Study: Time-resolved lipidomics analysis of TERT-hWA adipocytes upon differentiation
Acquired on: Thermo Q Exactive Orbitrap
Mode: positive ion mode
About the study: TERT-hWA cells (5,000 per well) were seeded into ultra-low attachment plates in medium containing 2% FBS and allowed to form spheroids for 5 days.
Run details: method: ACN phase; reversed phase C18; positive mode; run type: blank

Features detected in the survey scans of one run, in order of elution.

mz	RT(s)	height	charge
304.212	1781	6.5e4	-
555.177	1781	5.9e4	-
316.212	1781	5.6e4	-
281.211	1781	5.4e4	-
289.178	1781	5.0e4	-
334.295	1781	5.0e4	-
364.176	1781	4.8e4	-
292.176	1784	6.3e4	-
341.267	1784	4.7e4	-
344.105	1787	1.1e5	-
330.170	1787	8.0e4	-
462.147	1787	7.6e4	-
563.371	1787	7.0e4	-
425.907	1787	6.8e4	-
369.298	1787	6.7e4	-
257.175	1787	5.9e4	-
286.165	1787	5.7e4	-
258.207	1787	5.1e4	-
299.185	1787	4.4e4	-
293.173	1789	1.3e5	-
319.285	1789	6.3e4	-
300.217	1789	6.0e4	-
380.228	1789	5.9e4	-
499.906	1789	5.3e4	-
257.211	1789	4.9e4	-
291.157	1789	4.6e4	-
463.132	1792	6.7e4	-
330.264	1795	5.7e4	-
818.781	1795	5.2e4	-
477.333	1795	4.5e4	-
339.178	1797	6.8e4	-
387.136	1797	6.1e4	-
300.181	1797	6.0e4	-
307.304	1797	5.3e4	-
308.941	1800	1.3e5	-
585.477	1800	6.1e4	-
601.472	1803	6.4e4	-
367.210	1803	5.8e4	-
560.522	1803	5.3e4	-
305.253	1805	1.2e5	-
646.460	1808	6.2e4	-
300.114	1808	5.7e4	-
359.206	1808	5.3e4	-
289.177	1808	5.2e4	-
331.224	1811	9.7e4	-
626.212	1811	6.7e4	-
307.152	1811	6.3e4	-
357.204	1811	5.4e4	-
389.113	1811	5.0e4	-
287.148	1811	4.4e4	-
310.200	1813	5.9e4	-
659.514	1813	5.7e4	-
453.399	1816	1.0e5	-
257.100	1816	8.0e4	-
322.296	1816	5.5e4	-
265.180	1819	1.2e5	-
288.217	1819	6.7e4	-
267.269	1819	5.2e4	-
628.500	1821	1.1e5	-
439.872	1824	6.5e4	-
291.157	1824	5.3e4	-
269.075	1826	6.3e4	-
476.419	1826	6.3e4	-
284.331	1826	5.0e4	-
441.211	1829	7.6e4	-
323.182	1829	5.5e4	-
777.814	1829	4.8e4	-
369.189	1832	1.2e5	-
297.131	1832	1.1e5	-
420.260	1832	7.2e4	-
585.450	1832	6.4e4	-
353.231	1832	6.0e4	-
405.264	1832	5.2e4	-
341.267	1832	5.1e4	-
263.163	1832	4.4e4	-
292.176	1834	5.4e4	-
346.032	1834	5.2e4	-
524.396	1834	5.1e4	-
295.190	1837	6.7e4	-
300.217	1837	5.2e4	-
320.244	1840	8.5e4	-
538.801	1840	6.1e4	-
322.296	1840	5.3e4	-
268.176	1842	7.9e4	-
761.222	1842	7.6e4	-
305.246	1842	5.5e4	-
493.895	1842	5.3e4	-
606.788	1842	5.3e4	-
362.217	1845	1.3e5	-
377.327	1845	8.7e4	-
274.189	1845	7.4e4	-
478.927	1845	6.2e4	-
273.139	1848	5.5e4	-
604.791	1848	5.3e4	-
555.177	1848	5.1e4	-
257.211	1848	5.0e4	-
267.232	1850	6.6e4	-
281.211	1850	4.4e4	-
251.201	1853	1.3e5	-
366.264	1853	1.2e5	-
568.325	1853	5.7e4	-
339.178	1856	6.4e4	-
402.358	1856	5.7e4	-
344.035	1856	5.0e4	-
288.217	1858	6.9e4	-
439.872	1858	6.9e4	-
265.105	1858	6.7e4	-
562.521	1858	6.1e4	-
320.872	1858	6.1e4	-
268.199	1858	5.6e4	-
300.114	1858	5.1e4	-
291.157	1858	5.0e4	-
299.185	1858	4.7e4	-
408.332	1858	4.4e4	-
352.983	1861	1.2e5	-
336.238	1861	6.0e4	-
555.467	1864	7.0e4	-
429.320	1864	5.8e4	-
281.136	1866	1.0e5	-
399.250	1866	7.1e4	-
309.284	1866	6.1e4	-
400.885	1866	5.7e4	-
585.477	1866	5.5e4	-
410.940	1866	5.2e4	-
286.908	1869	1.2e5	-
327.382	1869	5.8e4	-
357.204	1869	5.7e4	-
328.248	1869	5.6e4	-
352.306	1872	1.3e5	-
323.147	1872	1.3e5	-
274.882	1872	1.2e5	-
302.197	1872	1.2e5	-
400.297	1872	7.7e4	-
252.051	1872	5.6e4	-
524.396	1872	5.5e4	-
344.866	1874	1.3e5	-
613.184	1874	6.7e4	-
272.259	1874	5.7e4	-
343.173	1877	1.0e5	-
541.451	1877	7.9e4	-
352.234	1877	6.9e4	-
305.246	1877	5.8e4	-
688.522	1877	5.4e4	-
426.219	1877	5.2e4	-
304.176	1880	1.2e5	-
255.196	1880	1.2e5	-
602.851	1880	1.1e5	-
644.495	1880	1.1e5	-
478.179	1880	9.9e4	-
399.200	1880	7.4e4	-
498.401	1880	6.4e4	-
253.121	1880	4.8e4	-
323.182	1880	4.5e4	-
261.131	1882	6.7e4	-
286.238	1882	6.5e4	-
290.196	1882	6.1e4	-
560.522	1882	6.0e4	-
326.254	1885	5.5e4	-
442.302	1888	1.0e5	-
286.165	1888	5.4e4	-
469.330	1890	1.3e5	-
316.212	1890	6.4e4	-
362.227	1890	6.0e4	-
306.243	1893	6.5e4	-
567.893	1893	6.4e4	-
774.274	1893	5.8e4	-
295.943	1893	5.3e4	-
292.176	1893	5.1e4	-
267.158	1896	1.3e5	-
376.233	1896	9.0e4	-
279.194	1896	5.9e4	-
628.195	1896	5.8e4	-
267.269	1896	5.6e4	-
585.477	1896	5.3e4	-
427.246	1896	5.0e4	-
367.173	1898	9.4e4	-
672.526	1898	6.9e4	-
290.953	1898	5.7e4	-
333.300	1901	1.1e5	-
317.136	1901	9.6e4	-
335.175	1901	9.6e4	-
277.178	1901	6.5e4	-
348.202	1901	5.2e4	-
344.035	1901	4.9e4	-
325.199	1904	9.9e4	-
307.152	1904	5.8e4	-
688.201	1904	5.3e4	-
271.153	1906	1.1e5	-
351.330	1906	1.0e5	-
255.121	1906	8.7e4	-
353.158	1906	8.2e4	-
480.159	1906	7.5e4	-
367.210	1906	6.5e4	-
407.280	1906	6.5e4	-
588.553	1906	6.3e4	-
268.199	1906	6.2e4	-
289.178	1906	6.1e4	-
336.238	1906	5.8e4	-
274.172	1906	5.6e4	-
323.182	1906	5.3e4	-
682.807	1909	1.3e5	-
332.897	1909	6.7e4	-
381.341	1909	6.6e4	-
538.801	1909	6.4e4	-
273.139	1909	6.3e4	-
256.264	1912	1.3e5	-
752.791	1912	7.5e4	-
524.396	1912	5.9e4	-
420.969	1914	9.9e4	-
276.181	1914	7.7e4	-
257.175	1914	6.5e4	-
252.051	1914	6.3e4	-
322.296	1914	5.9e4	-
304.212	1914	5.3e4	-
334.295	1914	5.2e4	-
253.121	1914	4.5e4	-
309.131	1917	1.0e5	-
818.782	1917	7.9e4	-
301.988	1917	6.1e4	-
359.859	1917	5.5e4	-
476.419	1917	5.0e4	-
391.311	1917	4.8e4	-
341.930	1920	7.9e4	-
456.230	1920	7.3e4	-
555.177	1920	5.5e4	-
421.889	1920	4.9e4	-
385.235	1922	1.1e5	-
616.817	1922	1.0e5	-
832.242	1922	7.0e4	-
377.269	1922	6.3e4	-
310.201	1922	6.0e4	-
385.154	1925	9.7e4	-
337.235	1925	9.4e4	-
279.180	1925	6.8e4	-
536.804	1925	6.5e4	-
300.114	1925	6.3e4	-
374.327	1925	6.2e4	-
297.205	1925	5.8e4	-
327.179	1927	1.1e5	-
253.105	1927	7.5e4	-
803.544	1927	5.8e4	-
507.860	1927	5.2e4	-
548.829	1930	1.2e5	-
305.245	1930	6.6e4	-
448.351	1930	6.5e4	-
392.229	1930	5.9e4	-
416.374	1930	5.7e4	-
409.220	1930	5.0e4	-
251.164	1933	1.1e5	-
709.826	1935	8.4e4	-
351.178	1935	7.5e4	-
568.325	1935	5.7e4	-
290.953	1935	5.1e4	-
283.116	1938	1.2e5	-
641.838	1938	1.0e5	-
289.178	1938	6.3e4	-
820.779	1938	6.1e4	-
380.228	1938	5.8e4	-
684.804	1941	7.8e4	-
777.813	1941	6.7e4	-
400.885	1941	6.6e4	-
291.157	1941	5.5e4	-
272.259	1941	5.3e4	-
325.163	1943	1.3e5	-
353.194	1943	6.8e4	-
468.873	1943	5.9e4	-
439.872	1943	5.5e4	-
493.895	1943	5.5e4	-
534.863	1946	1.3e5	-
253.142	1946	1.2e5	-
283.190	1946	8.6e4	-
371.885	1946	6.4e4	-
886.768	1946	5.9e4	-
307.152	1946	5.2e4	-
573.851	1949	1.2e5	-
397.184	1949	9.2e4	-
311.256	1954	1.3e5	-
295.152	1954	1.3e5	-
344.228	1954	1.3e5	-
762.821	1954	1.2e5	-
443.335	1954	1.2e5	-
488.956	1954	1.0e5	-
556.944	1954	9.9e4	-
898.796	1954	8.6e4	-
462.147	1954	6.8e4	-
457.350	1954	5.7e4	-
284.331	1957	1.4e5	-
1003.793	1957	1.3e5	-
1037.787	1957	1.2e5	-
748.855	1957	1.1e5	-
259.153	1957	1.1e5	-
270.978	1957	1.1e5	-
816.842	1957	1.1e5	-
830.808	1957	1.0e5	-
315.179	1957	1.0e5	-
413.885	1957	1.0e5	-
345.898	1957	9.9e4	-
399.309	1957	9.4e4	-
481.873	1957	8.9e4	-
884.830	1957	8.8e4	-
334.223	1957	8.8e4	-
624.931	1957	8.0e4	-
540.331	1957	7.9e4	-
283.973	1957	7.9e4	-
827.841	1957	7.6e4	-
966.784	1957	7.5e4	-
589.853	1957	6.7e4	-
379.252	1957	6.1e4	-
842.319	1957	5.2e4	-
705.842	1959	1.3e5	-
671.848	1959	1.3e5	1
358.251	1959	9.9e4	-
983.305	1959	7.2e4	-
269.075	1959	7.1e4	-
808.326	1959	6.7e4	2
331.210	1959	6.2e4	-
943.797	1962	1.3e5	-
1016.795	1962	1.2e5	-
922.801	1962	1.2e5	-
909.803	1962	1.2e5	-
346.010	1962	1.1e5	-
1079.773	1962	1.1e5	-
1011.784	1962	1.1e5	-
990.789	1962	1.0e5	1
1048.757	1962	6.6e4	-
315.084	1962	6.5e4	-
399.179	1962	5.9e4	-
1126.764	1962	5.7e4	-
1116.745	1962	5.6e4	-
1118.776	1962	5.3e4	-
1113.768	1962	5.2e4	-
815.810	1962	5.2e4	-
951.786	1962	4.8e4	-
876.814	1962	4.2e4	-
917.792	1965	5.0e4	1
747.823	1965	3.6e4	-
285.049	1968	3.2e4	-
314.098	1970	4.6e4	-
782.809	1970	4.1e4	-
252.160	1970	3.5e4	-
850.798	1970	3.1e4	-
580.841	1970	2.4e4	-
860.770	1970	1.7e4	-
442.871	1973	9.3e4	-
306.895	1973	8.8e4	-
510.858	1973	7.7e4	-
374.883	1973	7.2e4	-
578.846	1973	6.5e4	-
646.833	1973	5.1e4	-
714.821	1973	4.5e4	-
308.891	1973	3.5e4	-
444.866	1973	3.4e4	-
512.854	1973	2.9e4	-
477.910	1973	1.9e4	-
545.897	1973	1.7e4	-
902.752	1973	1.5e4	-
376.878	1975	2.7e4	-
630.806	1975	2.7e4	-
266.102	1975	2.5e4	-
754.814	1975	2.3e4	-
698.794	1975	2.1e4	-
822.801	1975	2.0e4	-
764.835	1975	2.0e4	-
652.790	1975	1.9e4	-
834.766	1975	1.8e4	-
720.778	1975	1.8e4	-
439.873	1975	1.8e4	-
573.850	1975	1.8e4	-
792.783	1975	1.8e4	-
832.822	1975	1.7e4	-
437.875	1975	1.7e4	-
371.886	1975	1.6e4	-
890.788	1975	1.6e4	-
341.934	1975	1.6e4	-
788.765	1975	1.5e4	-
564.816	1975	1.2e4	-
494.831	1978	4.0e4	-
618.840	1978	3.2e4	-
562.819	1978	3.1e4	-
380.840	1978	2.8e4	-
686.827	1978	2.8e4	-
448.828	1978	2.8e4	-
696.848	1978	2.6e4	-
850.753	1978	2.4e4	-
584.803	1978	2.2e4	-
576.846	1978	2.2e4	-
303.898	1978	2.1e4	-
918.740	1978	2.0e4	-
766.780	1978	1.9e4	-
534.867	1978	1.6e4	-
302.892	1978	1.5e4	-
273.946	1978	1.4e4	-
370.879	1978	1.3e4	-
578.804	1981	6.3e4	-
646.792	1981	4.3e4	-
714.779	1981	4.0e4	-
628.860	1981	3.1e4	-
516.815	1981	2.6e4	-
782.766	1981	2.6e4	-
312.852	1981	2.4e4	-
